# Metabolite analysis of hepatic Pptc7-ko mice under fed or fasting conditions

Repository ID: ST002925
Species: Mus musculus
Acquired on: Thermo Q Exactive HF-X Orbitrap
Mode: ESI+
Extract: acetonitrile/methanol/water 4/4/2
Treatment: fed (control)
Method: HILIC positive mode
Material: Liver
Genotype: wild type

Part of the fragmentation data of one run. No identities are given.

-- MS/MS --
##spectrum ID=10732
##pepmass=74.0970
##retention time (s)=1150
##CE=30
- 74.097 | 100
- 56.050 | 8
- 57.034 | 4
- 57.045 | 1

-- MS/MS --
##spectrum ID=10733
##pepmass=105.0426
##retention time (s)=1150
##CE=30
- 79.055 | 100
- 103.055 | 85
- 85.890 | 70
- 100.884 | 62
- 61.085 | 56
- 60.956 | 51

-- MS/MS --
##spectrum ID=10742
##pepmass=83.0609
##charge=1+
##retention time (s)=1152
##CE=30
- 83.061 | 100
- 56.050 | 4
- 55.055 | 1

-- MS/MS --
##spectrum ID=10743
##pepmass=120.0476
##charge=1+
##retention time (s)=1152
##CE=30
- 120.048 | 100
- 96.011 | 26
- 96.995 | 5
- 102.037 | 3
- 78.001 | 2
- 78.985 | 1
- 100.022 | 1
- 110.060 | 1

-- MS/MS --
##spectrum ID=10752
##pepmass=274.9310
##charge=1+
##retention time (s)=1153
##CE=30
- 107.967 | 100
- 104.992 | 18
- 234.077 | 12
- 274.931 | 12
- 157.864 | 8
- 139.853 | 7
- 54.944 | 7

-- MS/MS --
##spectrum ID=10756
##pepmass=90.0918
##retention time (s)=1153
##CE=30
- 72.081 | 100
- 90.092 | 52
- 70.066 | 7
- 57.058 | 2

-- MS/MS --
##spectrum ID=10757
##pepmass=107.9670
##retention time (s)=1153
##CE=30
- 81.045 | 100
- 80.050 | 65
- 85.893 | 29
- 85.867 | 26
- 50.047 | 26

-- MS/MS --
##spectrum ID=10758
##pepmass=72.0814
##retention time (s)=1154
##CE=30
- 72.081 | 100
- 55.055 | 20
- 57.058 | 7
- 70.066 | 2
- 56.050 | 1
- 53.039 | 1

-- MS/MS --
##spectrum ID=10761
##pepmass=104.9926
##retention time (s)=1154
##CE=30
- 61.085 | 100
- 100.040 | 100
- 73.104 | 94

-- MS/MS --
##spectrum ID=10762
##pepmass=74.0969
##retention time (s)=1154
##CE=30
- 74.097 | 100
- 56.050 | 8
- 57.034 | 4
- 57.045 | 1

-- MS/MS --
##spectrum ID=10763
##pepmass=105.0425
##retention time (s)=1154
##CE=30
- 79.055 | 100
- 105.045 | 72
- 61.085 | 67
- 77.113 | 63
- 64.980 | 53

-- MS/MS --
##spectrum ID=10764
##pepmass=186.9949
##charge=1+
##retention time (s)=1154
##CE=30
- 104.993 | 100

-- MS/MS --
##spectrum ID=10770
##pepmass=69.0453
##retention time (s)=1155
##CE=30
- 69.045 | 100

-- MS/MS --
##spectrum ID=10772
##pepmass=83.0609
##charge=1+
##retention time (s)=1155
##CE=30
- 83.061 | 100
- 56.050 | 4
- 55.055 | 1

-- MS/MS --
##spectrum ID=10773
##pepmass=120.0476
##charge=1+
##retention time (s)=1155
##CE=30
- 120.048 | 100
- 96.012 | 25
- 96.996 | 6
- 102.037 | 3
- 78.001 | 2
- 100.022 | 1
- 78.985 | 1

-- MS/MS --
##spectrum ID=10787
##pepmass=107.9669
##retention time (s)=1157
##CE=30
- 81.045 | 100
- 80.050 | 84
- 107.967 | 35
- 61.027 | 24

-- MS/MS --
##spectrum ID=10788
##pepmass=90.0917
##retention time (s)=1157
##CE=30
- 72.081 | 100
- 90.092 | 56
- 70.066 | 7

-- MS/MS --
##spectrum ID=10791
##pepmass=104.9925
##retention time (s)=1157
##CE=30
- 103.054 | 100
- 61.085 | 99

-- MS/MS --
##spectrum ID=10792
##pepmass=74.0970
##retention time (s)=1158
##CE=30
- 74.097 | 100
- 56.050 | 7
- 57.034 | 4
- 57.045 | 1

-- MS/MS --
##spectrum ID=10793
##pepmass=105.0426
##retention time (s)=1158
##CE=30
- 61.085 | 100
- 79.055 | 95
- 103.054 | 88
- 66.061 | 56

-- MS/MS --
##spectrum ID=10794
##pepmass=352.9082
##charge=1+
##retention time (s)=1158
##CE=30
- 352.908 | 100
- 271.246 | 31
- 334.896 | 17
- 51.947 | 13
- 53.965 | 12
- 130.945 | 12
- 73.088 | 12
- 133.077 | 11
- 281.129 | 11

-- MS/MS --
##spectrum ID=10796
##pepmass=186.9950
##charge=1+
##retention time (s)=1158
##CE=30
- 104.993 | 100

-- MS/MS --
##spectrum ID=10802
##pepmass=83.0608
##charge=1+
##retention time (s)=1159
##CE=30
- 83.061 | 100
- 56.050 | 4
- 55.055 | 1

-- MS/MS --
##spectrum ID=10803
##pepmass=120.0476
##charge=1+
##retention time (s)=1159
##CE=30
- 120.048 | 100
- 96.011 | 26
- 96.995 | 5
- 102.037 | 3
- 78.001 | 1
- 78.985 | 1
- 100.022 | 1

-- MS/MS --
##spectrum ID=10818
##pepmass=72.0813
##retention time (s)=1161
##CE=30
- 72.081 | 100
- 55.055 | 19
- 57.058 | 6
- 70.066 | 2
- 56.050 | 1

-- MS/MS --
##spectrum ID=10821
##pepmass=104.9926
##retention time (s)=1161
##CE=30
- 55.672 | 100
- 90.946 | 93
- 56.668 | 93
- 71.552 | 92
- 52.583 | 89
- 92.795 | 88
- 76.806 | 83
- 82.419 | 82

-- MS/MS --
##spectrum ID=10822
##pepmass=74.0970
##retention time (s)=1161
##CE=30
- 74.097 | 100
- 56.050 | 6
- 57.034 | 3
- 57.045 | 1

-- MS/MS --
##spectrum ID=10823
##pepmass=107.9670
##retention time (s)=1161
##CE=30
- 81.045 | 100
- 80.050 | 97
- 107.967 | 30
- 57.991 | 22
- 75.097 | 19

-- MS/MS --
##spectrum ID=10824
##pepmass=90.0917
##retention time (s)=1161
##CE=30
- 72.081 | 100
- 90.092 | 55
- 70.066 | 6

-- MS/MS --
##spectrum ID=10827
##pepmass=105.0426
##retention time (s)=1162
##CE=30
- 79.055 | 100
- 62.031 | 47

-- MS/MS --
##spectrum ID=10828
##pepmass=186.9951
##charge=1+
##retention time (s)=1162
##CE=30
- 104.993 | 100

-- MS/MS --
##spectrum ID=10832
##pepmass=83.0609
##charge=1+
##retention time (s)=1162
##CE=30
- 83.061 | 100
- 56.050 | 4
- 55.055 | 1

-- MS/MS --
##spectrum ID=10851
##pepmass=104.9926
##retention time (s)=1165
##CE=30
- 61.085 | 100
- 79.055 | 100
- 50.033 | 60

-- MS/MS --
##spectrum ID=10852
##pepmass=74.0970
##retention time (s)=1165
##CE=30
- 74.097 | 100
- 56.050 | 7
- 57.034 | 4
- 57.045 | 1

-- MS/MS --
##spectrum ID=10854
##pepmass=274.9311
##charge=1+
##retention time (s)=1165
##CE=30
- 107.967 | 100
- 274.931 | 19
- 104.993 | 14
- 234.076 | 10
- 152.151 | 8
- 269.281 | 8
- 88.877 | 7
- 108.123 | 7
- 51.959 | 6

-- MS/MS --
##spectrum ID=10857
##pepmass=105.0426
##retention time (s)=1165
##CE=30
- 61.085 | 100
- 100.033 | 72
- 79.055 | 64
- 66.973 | 55

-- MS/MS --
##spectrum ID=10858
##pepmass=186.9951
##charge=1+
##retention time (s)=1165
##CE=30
- 104.993 | 100

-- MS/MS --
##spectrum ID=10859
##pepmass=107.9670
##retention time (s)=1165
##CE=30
- 80.050 | 100
- 81.045 | 96
- 53.039 | 40
- 107.967 | 25
- 88.044 | 22

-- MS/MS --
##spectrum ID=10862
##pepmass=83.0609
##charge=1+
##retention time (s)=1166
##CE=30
- 83.061 | 100
- 56.050 | 4
- 55.055 | 1

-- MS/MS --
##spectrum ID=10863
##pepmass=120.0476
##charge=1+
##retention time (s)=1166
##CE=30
- 120.048 | 100
- 96.012 | 25
- 96.996 | 5
- 102.037 | 3
- 78.001 | 2
- 78.985 | 1
- 100.022 | 1
- 102.092 | 1

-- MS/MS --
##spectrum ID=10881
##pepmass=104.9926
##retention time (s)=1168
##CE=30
- 79.055 | 100
- 61.085 | 95
- 73.903 | 93
- 83.106 | 90
- 74.951 | 82
- 67.030 | 76
- 58.013 | 68

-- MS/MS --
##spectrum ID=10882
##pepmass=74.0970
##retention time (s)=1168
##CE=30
- 74.097 | 100
- 56.050 | 7
- 57.034 | 4
- 57.045 | 1

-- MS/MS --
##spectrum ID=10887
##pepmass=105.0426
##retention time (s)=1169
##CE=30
- 60.081 | 100
- 61.085 | 86
- 79.055 | 84

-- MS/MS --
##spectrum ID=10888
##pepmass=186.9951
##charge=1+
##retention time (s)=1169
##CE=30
- 104.993 | 100

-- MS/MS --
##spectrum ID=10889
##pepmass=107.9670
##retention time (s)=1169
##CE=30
- 80.050 | 100
- 81.045 | 90
- 53.039 | 34
- 85.999 | 30
- 63.050 | 29
- 85.887 | 28
- 93.032 | 27
- 87.920 | 25

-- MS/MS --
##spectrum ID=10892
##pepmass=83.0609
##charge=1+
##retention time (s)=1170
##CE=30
- 83.061 | 100
- 56.050 | 4
- 55.055 | 1

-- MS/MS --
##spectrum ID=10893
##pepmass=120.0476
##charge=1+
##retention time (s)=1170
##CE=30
- 120.048 | 100
- 96.011 | 25
- 96.995 | 6
- 102.037 | 3
- 78.001 | 2
- 78.985 | 1
- 100.022 | 1

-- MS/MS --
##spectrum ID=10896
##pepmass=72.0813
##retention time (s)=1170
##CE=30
- 72.081 | 100
- 55.055 | 18
- 57.058 | 6
- 70.066 | 1
- 56.050 | 1

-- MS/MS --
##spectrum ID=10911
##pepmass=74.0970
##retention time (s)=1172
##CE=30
- 74.097 | 100
- 56.050 | 7
- 57.034 | 4
- 57.045 | 1

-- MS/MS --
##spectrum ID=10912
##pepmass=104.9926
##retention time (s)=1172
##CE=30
- 60.081 | 100
- 61.085 | 68
- 100.918 | 48
- 103.054 | 46

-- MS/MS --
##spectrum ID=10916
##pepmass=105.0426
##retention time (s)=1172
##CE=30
- 61.085 | 100
- 103.054 | 54
- 79.055 | 53
- 60.081 | 47
- 85.893 | 41
- 58.066 | 33
- 59.069 | 29

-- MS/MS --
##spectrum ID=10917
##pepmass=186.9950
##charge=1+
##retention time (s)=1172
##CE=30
- 104.993 | 100

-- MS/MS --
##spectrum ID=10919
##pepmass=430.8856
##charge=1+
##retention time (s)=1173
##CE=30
- 430.885 | 100
- 412.874 | 41
- 379.033 | 11
- 302.114 | 10
- 86.056 | 10
- 328.282 | 9
- 304.378 | 9
- 204.032 | 9
- 170.877 | 9
- 85.090 | 8

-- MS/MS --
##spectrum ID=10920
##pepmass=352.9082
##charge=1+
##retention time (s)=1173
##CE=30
- 352.908 | 100
- 271.246 | 25
- 334.898 | 12
- 351.283 | 10
- 254.780 | 9
- 264.223 | 9
- 67.078 | 9
- 103.136 | 8
- 53.973 | 7
- 71.027 | 7

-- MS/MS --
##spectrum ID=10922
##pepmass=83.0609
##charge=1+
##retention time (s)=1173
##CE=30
- 83.061 | 100
- 56.050 | 5
- 55.055 | 1

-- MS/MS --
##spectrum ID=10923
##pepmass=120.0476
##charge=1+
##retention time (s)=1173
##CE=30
- 120.048 | 100
- 96.012 | 26
- 96.996 | 6
- 102.037 | 4
- 78.001 | 2
- 100.022 | 1
- 78.985 | 1

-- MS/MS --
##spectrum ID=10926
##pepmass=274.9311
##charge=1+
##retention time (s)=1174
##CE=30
- 107.967 | 100
- 274.931 | 18
- 234.077 | 13
- 62.982 | 11
- 144.992 | 11
- 104.992 | 9
- 261.175 | 9

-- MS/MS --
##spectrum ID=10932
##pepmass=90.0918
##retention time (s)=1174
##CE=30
- 72.081 | 100
- 90.092 | 59
- 70.066 | 7

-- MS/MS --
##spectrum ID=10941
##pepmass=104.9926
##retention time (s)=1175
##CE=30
- 61.085 | 100
- 67.900 | 81
- 98.037 | 75

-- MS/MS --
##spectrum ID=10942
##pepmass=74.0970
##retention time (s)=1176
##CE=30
- 74.097 | 100
- 56.050 | 8
- 57.034 | 4
- 57.045 | 2
